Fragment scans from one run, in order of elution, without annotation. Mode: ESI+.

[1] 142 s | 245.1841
strong (>30%): 86.098 99.046 132.031 198.129 245.187
medium (5-30%): 83.046 87.101 101.059 117.073 120.084 132.108 140.098 163.117 169.050 178.044 199.181 211.138 225.043

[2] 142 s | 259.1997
strong (>30%): 156.137
medium (5-30%): 76.041 85.071 132.098 139.081 139.110 141.029 157.143 181.089 201.128 204.112 215.026 217.035 225.138 235.056 235.943 242.108 259.198

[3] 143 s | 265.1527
strong (>30%): 112.994 115.075 120.079 123.120 223.099 228.903 231.155 235.119 249.149 265.150
medium (5-30%): 130.052 153.075 157.103 205.077 221.165 257.106 261.318 263.078

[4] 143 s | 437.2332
strong (>30%): 437.234
medium (5-30%): 110.072 209.073 238.116 251.114 269.139 270.032 316.662 321.128 350.050 409.014 435.177
weak (<5%): 91.060 149.019 156.073 211.100 284.119 291.165

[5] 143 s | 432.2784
strong (>30%): 192.055 195.072 199.136 228.110 251.211 298.212 372.088 415.250 416.257 417.262 432.277
medium (5-30%): 90.063 198.074 295.082 297.056 318.096 368.218 408.126

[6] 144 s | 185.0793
strong (>30%): 110.034 143.102 153.052 154.060 166.021 185.079
medium (5-30%): 95.083 111.042 114.034 114.089 115.085 125.980 125.997 139.035 145.085 151.069 159.030 161.063

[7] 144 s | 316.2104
strong (>30%): 102.091 194.058 316.209
medium (5-30%): 123.116 124.119 149.059 159.115 161.009 171.053 172.894 173.127 201.124 209.075 211.152 227.087 248.064 258.181 281.093

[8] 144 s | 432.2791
strong (>30%): 133.080 153.058 185.078 203.096 221.138 318.195 415.241 415.294 432.275
medium (5-30%): 117.094 128.076 133.095 221.094 265.166 287.105 307.103 395.155 416.257

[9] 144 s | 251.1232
strong (>30%): 251.120
medium (5-30%): 79.020 88.039 111.042 121.038 123.120 135.083 157.105 175.086 177.136 178.100 193.084 206.119 211.112 217.105 235.110 235.146 242.953

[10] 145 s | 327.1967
strong (>30%): 89.056 133.083 136.075 169.091 177.112 213.155 239.146 267.059 325.172 327.197
medium (5-30%): 81.027 120.080 164.073 166.119 197.118 211.092 268.279 276.170

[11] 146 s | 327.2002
strong (>30%): 89.058 107.046 123.082 133.087 136.080 165.096 177.108 221.137 259.061 283.167 288.043 325.164 325.192 327.197
medium (5-30%): 138.068 183.104 267.284 305.312

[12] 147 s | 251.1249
strong (>30%): 251.126
medium (5-30%): 125.064 129.887 156.110 159.042 179.105 194.052 194.101 196.079 200.136 210.074 211.086 223.141 225.079 226.121 230.144 233.118 247.001

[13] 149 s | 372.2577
strong (>30%): 133.085 327.199 328.202 372.259
medium (5-30%): 89.060 116.075 120.074 135.081 159.090 177.110 239.135 245.049 283.171 295.157 327.238 337.168 344.180 355.149

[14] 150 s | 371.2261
strong (>30%): 133.085 177.114 290.206 327.200 371.223
medium (5-30%): 86.091 89.057 145.091 155.074 167.083 195.100 221.142 245.183 246.118 274.097 342.695 352.270 369.204

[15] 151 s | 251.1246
strong (>30%): 251.124
medium (5-30%): 81.029 85.034 86.095 118.095 122.081 122.136 123.082 129.105 155.076 187.123 204.101 205.142 219.154 229.066 235.059 235.120 239.065

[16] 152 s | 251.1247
strong (>30%): 251.123
medium (5-30%): 84.076 120.086 124.833 145.050 149.097 165.134 177.117 193.077 200.102 201.172 207.122 209.118 211.101 222.100 232.130 238.110 249.124

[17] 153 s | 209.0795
strong (>30%): 119.084 120.086 121.071 135.072 149.058 150.065 151.089 153.093 163.112 164.092 166.085 167.137 177.075 180.921 181.052 191.100 191.128 200.153

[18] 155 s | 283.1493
strong (>30%): 283.152
medium (5-30%): 95.081 163.030 167.074 167.115 185.089 207.119 217.060 221.147 232.078 237.080 239.149 246.155 251.092 263.107 266.215 280.088 281.139

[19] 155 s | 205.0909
strong (>30%): 205.089
medium (5-30%): 95.084 123.077 126.046 140.089 141.102 146.062 159.102 161.063 164.085 169.081 173.017 174.051 175.067 181.045 183.075 187.100 193.075

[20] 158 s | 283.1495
strong (>30%): 283.151
medium (5-30%): 123.113 153.100 159.072 160.082 163.106 171.202 177.000 180.135 181.855 182.086 199.164 201.115 220.102 239.135 252.082 260.081 268.084

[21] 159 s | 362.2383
strong (>30%): 76.041 161.044 164.075 176.119 181.056 207.131 211.072 233.048 237.056 238.067 249.105 257.082 271.139 301.184 307.134 320.013 342.070 347.122

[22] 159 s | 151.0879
strong (>30%): 133.079 151.088
medium (5-30%): 107.089 109.104 118.040 123.078 127.041 132.002 139.077

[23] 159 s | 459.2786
strong (>30%): 133.084 142.103 161.099 169.065 173.134 177.113 181.118 210.102 215.138 221.129 245.121 248.096 265.159 285.175 406.132 412.220 415.253 459.283

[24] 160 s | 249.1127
strong (>30%): 191.097 231.124 249.113
medium (5-30%): 89.064 90.999 97.066 139.079 144.058 157.085 161.084 175.091 175.966 177.128 183.077 184.055 189.100 203.071 223.058

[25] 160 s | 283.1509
strong (>30%): 283.148
medium (5-30%): 98.064 101.057 115.085 152.027 152.068 161.102 165.052 167.066 175.073 180.050 187.115 213.755 220.093 243.144 251.087 260.105 265.198

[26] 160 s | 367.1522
strong (>30%): 97.029 125.100 127.098 135.058 166.963 189.061 199.192 210.112 225.064 275.197 277.149 319.097 340.073 347.170 348.683 349.143 365.198 367.151

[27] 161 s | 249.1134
strong (>30%): 96.086 131.013 151.116 165.126 167.117 184.101 185.115 187.070 189.009 195.106 205.081 209.026 213.113 227.103 230.084 231.121 233.067 249.112

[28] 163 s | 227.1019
strong (>30%): 227.103
medium (5-30%): 92.970 95.088 101.035 102.065 107.087 126.044 127.080 135.078 167.137 168.012 180.114 196.045 197.132 207.059 209.148 210.112 216.057

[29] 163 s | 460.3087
strong (>30%): 95.085 98.920 133.083 149.093 177.112 198.110 210.151 215.139 249.158 255.122 356.191 401.156 428.198 460.306
medium (5-30%): 144.094 153.073 277.123 415.244

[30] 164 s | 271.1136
strong (>30%): 215.006 231.057 247.026 271.113
medium (5-30%): 89.060 123.080 126.037 177.088 188.111 203.085 204.934 205.093 219.101 221.029 231.004 237.143 249.114 250.119

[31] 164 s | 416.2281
strong (>30%): 125.075 231.050 242.142 268.162 383.163 416.228
medium (5-30%): 87.057 89.057 134.094 155.084 203.074 231.083 246.080 270.142 318.150 345.243 349.021 396.219

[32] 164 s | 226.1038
strong (>30%): 107.048 119.088 123.085 226.102
medium (5-30%): 97.068 99.047 109.104 114.092 128.074 153.087 158.039 167.068 173.004 175.987 207.136 209.076 209.124 215.070

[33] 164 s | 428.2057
strong (>30%): 93.072 120.101 143.029 175.112 177.054 184.068 189.091 199.007 205.059 209.112 226.101 252.126 272.096 317.161 375.209 378.168 387.147 428.204

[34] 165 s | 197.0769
strong (>30%): 197.076
medium (5-30%): 101.061 115.938 123.884 125.086 130.048 145.045 151.062 161.122 164.050 174.104 174.973 175.060 176.011 177.072 178.119 179.107 181.084

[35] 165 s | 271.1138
strong (>30%): 271.116
medium (5-30%): 109.061 111.075 123.046 141.048 147.881 154.088 163.084 167.114 168.985 174.072 184.057 229.017 234.163 247.021 249.120 253.143 255.112

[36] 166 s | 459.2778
strong (>30%): 89.058 133.087 177.110 239.151 305.092 459.274
medium (5-30%): 99.078 152.120 167.101 175.099 195.067 231.051 272.115 283.124 283.155 287.086 371.224 457.234

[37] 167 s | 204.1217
strong (>30%): 132.106 158.117 159.120 204.120
medium (5-30%): 86.099 92.054 125.100 143.998 160.032 169.003 169.081 173.074 175.026 179.070 180.090 181.104 186.113 194.071

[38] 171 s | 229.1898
strong (>30%): 156.137 173.163 174.169 229.190
medium (5-30%): 92.060 100.114 107.083 129.110 139.004 157.142 165.124 194.035 208.091 210.059 210.157 213.112 213.978 217.086

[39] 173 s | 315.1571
strong (>30%): 102.071 105.039 120.080 149.058 155.039 174.059 211.074 211.121 212.074 214.089 218.069 225.088 236.081 253.071 279.068 279.137 292.136 296.190

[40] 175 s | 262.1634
strong (>30%): 83.051 110.076 127.077 132.030 145.021 155.064 188.979 192.077 203.996 208.110 209.151 217.144 228.167 234.090 234.124 245.118 252.151 252.265

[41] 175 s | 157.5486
strong (>30%): 92.020 93.068 97.971 98.979 106.039 106.997 115.043 120.992 123.080 124.053 125.000 128.027 133.058 137.028 139.967 141.092 155.059
medium (5-30%): 124.083

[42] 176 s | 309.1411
strong (>30%): 309.142
medium (5-30%): 121.037 133.103 133.133 135.025 137.063 137.098 139.050 140.056 161.059 170.127 173.118 187.139 219.025 267.096 277.079 286.079 307.157

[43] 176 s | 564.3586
strong (>30%): 89.060 133.085 564.362
medium (5-30%): 117.097 166.080 177.133 221.137 239.093 325.162 337.176 340.689 347.145 351.169 378.253 453.485 501.161 547.327 548.357

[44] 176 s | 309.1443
strong (>30%): 309.143
medium (5-30%): 99.047 99.080 129.100 139.047 172.051 176.127 242.994 244.160 247.126 250.079 275.176 289.120 291.125 293.146 293.212 294.182 307.148

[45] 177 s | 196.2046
strong (>30%): 196.204
medium (5-30%): 107.044 114.128 119.082 129.048 133.108 136.081 137.098 147.034 151.077 151.094 167.107 168.038 179.103 183.185 184.068 186.069 190.999

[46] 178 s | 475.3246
strong (>30%): 109.009 115.115 191.087 193.092 219.133 222.100 235.110 239.105 247.014 258.108 330.106 345.254 425.451 475.326
medium (5-30%): 214.002 247.095 261.122 473.223

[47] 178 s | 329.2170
strong (>30%): 329.214
medium (5-30%): 111.046 112.140 114.092 129.107 137.071 137.103 155.103 158.094 177.043 187.086 211.136 267.112 298.205 307.989 311.129 313.133 327.221

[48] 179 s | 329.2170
strong (>30%): 329.214
medium (5-30%): 87.044 116.072 127.075 137.060 151.074 179.083 181.052 187.028 189.130 193.092 227.103 235.075 285.112 287.130 299.177 311.112 313.141

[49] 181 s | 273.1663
strong (>30%): 273.167
medium (5-30%): 85.037 105.071 109.895 116.071 151.041 160.125 164.075 168.031 182.107 188.092 189.111 245.158 251.045 253.103 257.087 257.151 271.149

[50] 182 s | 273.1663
strong (>30%): 273.166
medium (5-30%): 81.072 85.040 95.083 107.061 107.088 169.084 173.148 204.124 205.040 219.098 219.139 229.072 237.090 252.850 255.129 255.164 262.052

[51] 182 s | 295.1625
strong (>30%): 124.088 155.102 177.105 275.118 295.162
medium (5-30%): 121.034 133.065 139.047 146.045 151.100 173.054 178.964 207.137 235.050 235.135 251.181 253.086 278.137

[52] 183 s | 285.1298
strong (>30%): 159.095 210.140 268.146 283.113 285.126
medium (5-30%): 113.060 143.095 149.025 172.038 207.103 215.117 239.071 241.043 263.105 265.160 267.193 275.098 275.712

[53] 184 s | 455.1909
strong (>30%): 239.089 453.339
medium (5-30%): 106.045 127.037 161.158 208.134 209.127 210.147 210.175 240.088 241.094 245.071 322.130 383.234 435.328 436.258 444.752 453.266

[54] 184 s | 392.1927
strong (>30%): 137.059 139.054 151.115 157.128 161.049 163.079 170.202 181.053 191.147 203.105 246.814 260.151 261.157 313.119 319.200 341.120 348.264 390.204

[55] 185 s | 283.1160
strong (>30%): 283.115
medium (5-30%): 85.027 100.042 111.082 133.085 138.047 149.105 179.099 195.056 207.108 223.210 238.148 239.148 243.223 258.073 265.147 266.133 275.002

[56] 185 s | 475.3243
strong (>30%): 475.324
medium (5-30%): 99.055 103.075 133.088 140.106 147.109 179.051 180.144 209.090 226.124 261.080 268.100 281.101 297.142 309.162 422.671 472.311 473.293

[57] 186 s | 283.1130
strong (>30%): 177.008 283.115
medium (5-30%): 107.067 125.100 139.054 143.081 158.997 184.039 187.041 210.962 223.088 227.099 232.096 237.077 238.145 264.138 267.137 275.936

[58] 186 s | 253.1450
strong (>30%): 95.021 97.063 98.068 105.073 109.102 113.096 123.060 135.079 161.100 164.068 170.085 175.076 202.121 205.113 207.128 219.136 229.972 235.138

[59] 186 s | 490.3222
strong (>30%): 177.094 194.110 195.100 219.118 229.153 235.108 247.098 264.202 267.162 283.108 317.065 318.111 323.126 349.144 390.707 473.298 483.746 490.320

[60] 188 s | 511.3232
strong (>30%): 267.155
medium (5-30%): 171.036 181.046 191.069 199.063 245.140 247.091 250.121 253.141 268.158 283.109 285.132 309.134 359.701 426.665 493.262 509.291 511.328

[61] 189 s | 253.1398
strong (>30%): 253.141
medium (5-30%): 109.105 113.018 115.041 138.995 147.046 160.989 171.129 192.133 194.942 203.040 208.165 209.110 219.145 223.097 232.091 237.215 242.164

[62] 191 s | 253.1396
strong (>30%): 253.138
medium (5-30%): 81.071 91.054 101.057 111.080 125.091 143.098 161.128 188.063 191.068 193.131 195.039 205.125 207.096 209.087 219.101 234.094 237.142

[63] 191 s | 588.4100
strong (>30%): 588.405
medium (5-30%): 123.038 133.086 163.071 171.083 208.165 249.090 299.150 305.138 307.156 323.143 381.132 453.104 473.734 474.167 500.281 513.605 581.769

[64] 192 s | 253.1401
strong (>30%): 253.139
medium (5-30%): 95.060 109.100 125.055 134.094 141.067 142.058 150.065 195.100 201.068 202.112 207.092 209.124 219.119 225.082 237.151 242.084 250.073

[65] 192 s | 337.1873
strong (>30%): 156.140 209.075 235.098 301.156 319.173 337.190
medium (5-30%): 139.104 146.048 168.100 193.088 199.124 201.034 212.090 234.121 256.011 293.160 321.209 335.172

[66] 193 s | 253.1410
strong (>30%): 253.140
medium (5-30%): 99.059 105.075 112.123 121.055 124.121 161.087 161.895 163.109 176.077 189.132 209.041 225.115 231.134 234.078 235.123 237.105 243.111

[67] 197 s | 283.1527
strong (>30%): 125.098 153.127 265.817 283.156
medium (5-30%): 99.045 109.067 109.109 122.046 123.119 142.127 150.121 161.105 177.094 187.111 205.108 207.051 236.108 265.250

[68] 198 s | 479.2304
strong (>30%): 107.050 166.101 177.051 187.110 246.102 253.142 262.142 265.145 266.149 270.109 277.103 281.125 281.149 299.159 300.173 331.163 343.153 367.159

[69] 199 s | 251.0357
strong (>30%): 99.001 111.042 156.994 177.075 187.139 229.105 233.091 251.039
medium (5-30%): 121.040 140.138 145.083 169.127 171.124 215.140 219.130 234.124 241.122 249.202

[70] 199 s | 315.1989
strong (>30%): 98.977 107.047 107.087 108.046 109.094 115.043 133.059 147.058 149.056 150.070 233.112 235.092 237.158 247.089 255.167 256.173 270.115 276.117

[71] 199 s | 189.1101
strong (>30%): 84.959 97.100 99.045 99.079 111.040 123.080 125.093 135.081 142.998 143.106 147.000 155.046 157.048 159.981 167.968 170.111 171.100 172.100

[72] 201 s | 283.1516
strong (>30%): 153.088 283.151
medium (5-30%): 123.120 145.045 149.063 156.100 179.033 184.076 189.084 189.166 190.115 194.113 196.095 199.091 202.108 206.091 254.230 256.823

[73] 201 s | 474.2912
strong (>30%): 121.057 125.086 133.064 149.059 166.080 177.107 212.159 227.147 239.169 245.040 249.094 297.145 308.145 315.159 387.100 416.109 449.198 474.288

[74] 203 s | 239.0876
strong (>30%): 239.087
medium (5-30%): 85.100 89.058 89.075 105.035 107.084 109.105 144.091 156.058 157.073 181.116 192.138 201.957 203.125 204.141 220.070 221.130 228.074

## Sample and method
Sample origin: Homo sapiens
Mass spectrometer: maXis
Material: skin swab, index finger
Clinical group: healthy
Method: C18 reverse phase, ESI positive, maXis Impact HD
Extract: ethanol-water (1:1)
Project: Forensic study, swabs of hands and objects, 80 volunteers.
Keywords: Forensic, Objects, Human habitat, Hands, Skin, Swab
